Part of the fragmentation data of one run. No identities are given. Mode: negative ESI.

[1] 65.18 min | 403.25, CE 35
201.06  13
213.35  4
261.18  8
275.45  7
285.31  10
289.03  4
297.43  6
303.30  5
307.20  9
309.48  7
318.09  4
334.94  6
339.42  66
357.21  100
359.16  10
365.41  7
366.32  14
367.35  46
374.81  4
385.10  49
386.84  9
389.10  7

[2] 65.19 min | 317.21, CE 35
299.25  100
301.39  4

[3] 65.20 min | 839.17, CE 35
412.32  45
425.32  22
600.62  45
692.13  25
774.55  100
793.27  69
796.01  29
797.10  5
802.40  51
804.73  8
806.37  83
822.03  19
823.92  43

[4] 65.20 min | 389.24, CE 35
199.11  5
227.46  5
243.10  6
275.23  9
289.20  5
317.37  7
325.27  7
331.12  8
343.19  38
358.84  6
366.74  5
371.22  100
372.22  12
373.44  6

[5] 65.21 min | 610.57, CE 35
237.89  15
243.79  17
332.53  8
358.36  9
440.14  30
446.11  15
497.27  18
501.59  11
514.17  22
522.56  17
542.02  19
542.90  37
547.09  18
563.96  100
567.23  20
582.97  5
593.04  50
594.10  16
608.64  13

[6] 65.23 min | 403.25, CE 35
171.10  5
289.42  4
291.55  5
306.92  6
310.90  7
317.16  4
329.59  7
339.33  63
357.25  100
364.98  17
365.92  6
367.34  11
385.23  40

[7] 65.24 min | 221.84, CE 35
177.05  8
177.94  5
203.92  100
221.87  12

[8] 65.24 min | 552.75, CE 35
203.90  17
219.84  21
221.02  6
221.92  62
274.29  5
342.08  5
454.32  5
456.15  100
456.97  8
477.04  6
480.36  7
503.39  4
506.09  5
506.93  11
508.38  4
510.13  4
514.30  24
515.02  4
516.22  14
517.48  8
535.13  27
537.33  6

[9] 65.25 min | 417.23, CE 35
150.86  5
215.16  6
329.28  4
335.27  8
353.26  100
355.05  8
371.26  90
371.87  8
373.12  17
379.73  8
399.02  40
399.88  11
409.09  5

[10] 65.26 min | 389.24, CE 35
134.74  4
139.06  4
157.01  5
159.01  11
186.92  7
191.05  8
215.00  6
219.13  13
227.40  6
231.38  4
247.34  10
255.36  10
257.10  12
269.26  10
273.38  4
275.28  23
278.41  6
281.12  5
289.31  19
293.09  7
303.26  14
315.61  10
327.42  7
335.35  8
339.27  7
343.32  80
344.91  6
345.69  5
371.34  100
372.38  19
373.29  7

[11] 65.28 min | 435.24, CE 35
208.92  4
233.07  5
257.09  5
316.96  9
335.38  13
339.40  15
353.22  28
355.51  10
373.36  6
388.83  100
390.73  9
391.70  6
398.13  5
399.17  9
400.12  5
414.69  6
416.95  28
417.91  5
435.10  4

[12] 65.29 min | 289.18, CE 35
271.20  100

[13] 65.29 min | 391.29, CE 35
157.25  4
313.23  5
327.54  29
333.24  5
337.24  4
345.21  100
347.26  4
348.28  9
353.32  5
355.23  8
373.08  37
374.07  6

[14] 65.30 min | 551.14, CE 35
177.75  5
201.72  18
212.32  9
219.91  91
291.17  16
293.18  15
313.13  6
435.45  4
443.20  33
455.15  100
488.71  26
491.38  5
504.89  75
509.07  7
513.25  7
515.17  28
531.18  8
532.91  63
534.26  15
535.27  5

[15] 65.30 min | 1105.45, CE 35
709.36  42
782.84  100
1020.10  25
1059.96  50
1075.22  38
1083.22  34
1086.19  79

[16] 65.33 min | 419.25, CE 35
355.35  59
373.32  100
401.29  15
413.45  5

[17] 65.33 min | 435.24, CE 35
125.86  4
167.02  6
241.12  5
277.04  26
283.38  9
291.29  6
313.09  21
335.48  11
338.87  13
345.34  6
353.35  14
355.49  12
363.06  15
371.36  28
375.07  9
377.29  5
388.97  100
389.84  8
391.30  7
397.40  34
398.36  13
399.29  28
400.33  18
407.01  5
415.12  5
417.29  42

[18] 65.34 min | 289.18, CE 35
271.26  100

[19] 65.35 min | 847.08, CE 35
287.23  11
498.36  16
515.14  9
716.70  8
731.06  100
782.41  26
788.23  62
801.19  34
803.39  50
818.68  33
827.42  49
828.94  45
829.75  32
846.91  30

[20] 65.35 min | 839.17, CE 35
409.61  6
494.03  11
508.90  15
629.37  31
696.66  26
711.28  45
758.49  43
770.60  21
772.69  80
773.57  100
783.70  13
785.36  11
803.46  7
807.42  11
821.07  86
825.47  34

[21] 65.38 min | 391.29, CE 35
247.00  4
323.11  7
327.40  25
344.64  11
345.33  100
346.86  15
348.06  4
355.37  12
373.14  24
374.02  6
376.15  6

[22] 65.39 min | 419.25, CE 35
305.16  4
320.31  4
337.22  10
355.33  36
373.20  100
374.60  5
383.30  8
384.12  4
401.01  11
403.19  5
413.08  4

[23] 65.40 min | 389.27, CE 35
116.91  5
186.87  5
205.30  6
247.21  12
261.28  5
289.25  4
320.96  7
325.32  7
327.24  9
343.26  41
345.28  5
346.20  5
353.22  7
371.29  100

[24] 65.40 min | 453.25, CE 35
200.92  4
407.31  100
435.17  6
435.94  5

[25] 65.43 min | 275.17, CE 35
257.17  100

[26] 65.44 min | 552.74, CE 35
203.80  7
221.87  62
456.26  100
457.33  9
506.02  6
506.84  17
514.10  17
515.44  6
516.25  13
524.83  5
534.09  9

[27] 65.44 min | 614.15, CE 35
249.25  12
355.42  62
415.55  39
438.91  29
455.47  19
495.67  28
500.35  36
517.68  39
519.31  49
526.26  17
542.29  26
548.04  35
552.10  81
560.48  50
567.94  21
576.57  69
586.56  12
595.44  100
604.83  15
613.91  16

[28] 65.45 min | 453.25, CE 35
200.94  8
407.33  100
409.16  4
415.58  7
435.07  20

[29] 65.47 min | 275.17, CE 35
257.19  100

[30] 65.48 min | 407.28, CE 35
292.98  11
310.95  100
311.94  6
329.47  10
343.22  24
360.52  8
361.34  52
389.26  66

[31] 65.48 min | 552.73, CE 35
203.83  20
219.86  8
221.85  70
238.02  4
355.16  5
454.09  7
455.35  10
456.25  100
457.30  38
507.19  5
514.22  8
516.19  25
517.26  4
534.30  6
535.89  4
536.81  5

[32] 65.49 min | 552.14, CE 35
167.05  6
203.80  12
219.86  11
220.58  5
221.90  61
455.65  17
456.30  100
471.63  6
508.28  5
514.28  19
515.64  5
516.44  9

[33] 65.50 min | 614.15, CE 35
236.13  5
298.21  20
303.12  99
406.35  44
413.88  65
483.42  13
485.21  12
516.38  39
518.03  100
524.67  59
529.51  26
551.54  25
555.27  69
568.43  52
569.24  10
570.42  16
578.06  68
592.47  21
594.39  48
595.39  40
596.70  50
608.88  67

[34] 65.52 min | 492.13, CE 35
445.38  26
446.27  8
454.25  51
455.25  34
456.24  100

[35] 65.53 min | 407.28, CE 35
293.01  14
311.00  100
312.01  8
325.61  5
329.41  19
343.44  47
361.21  63
363.85  5
372.34  5
389.25  98

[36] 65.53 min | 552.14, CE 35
203.89  4
219.97  11
221.89  100
454.82  7
456.31  87
503.28  7
505.70  26
514.23  21
516.21  21
534.49  13

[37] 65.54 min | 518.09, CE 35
369.03  8
409.37  5
424.03  7
446.14  6
454.26  13
455.26  24
471.62  10
472.26  9
475.39  7
476.22  9
482.23  100
499.25  4

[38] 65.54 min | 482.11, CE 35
216.94  13
228.79  8
245.26  7
253.31  5
333.98  6
341.22  31
353.38  7
358.25  11
384.16  6
385.99  26
386.89  6
392.08  9
408.36  9
409.97  4
414.26  37
423.95  10
429.28  11
435.35  34
436.21  41
437.22  9
438.52  35
444.19  55
444.87  14
446.33  100
463.10  31
464.42  53

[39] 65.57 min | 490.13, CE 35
443.50  5
444.29  4
454.26  100

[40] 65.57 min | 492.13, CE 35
445.45  18
446.37  7
454.21  50
455.35  28
456.21  100

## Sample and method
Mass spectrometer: LTQ-FT (Thermo Fisher Scientific)
Run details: blank or medium control
Data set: LC-MS analysis of parsley
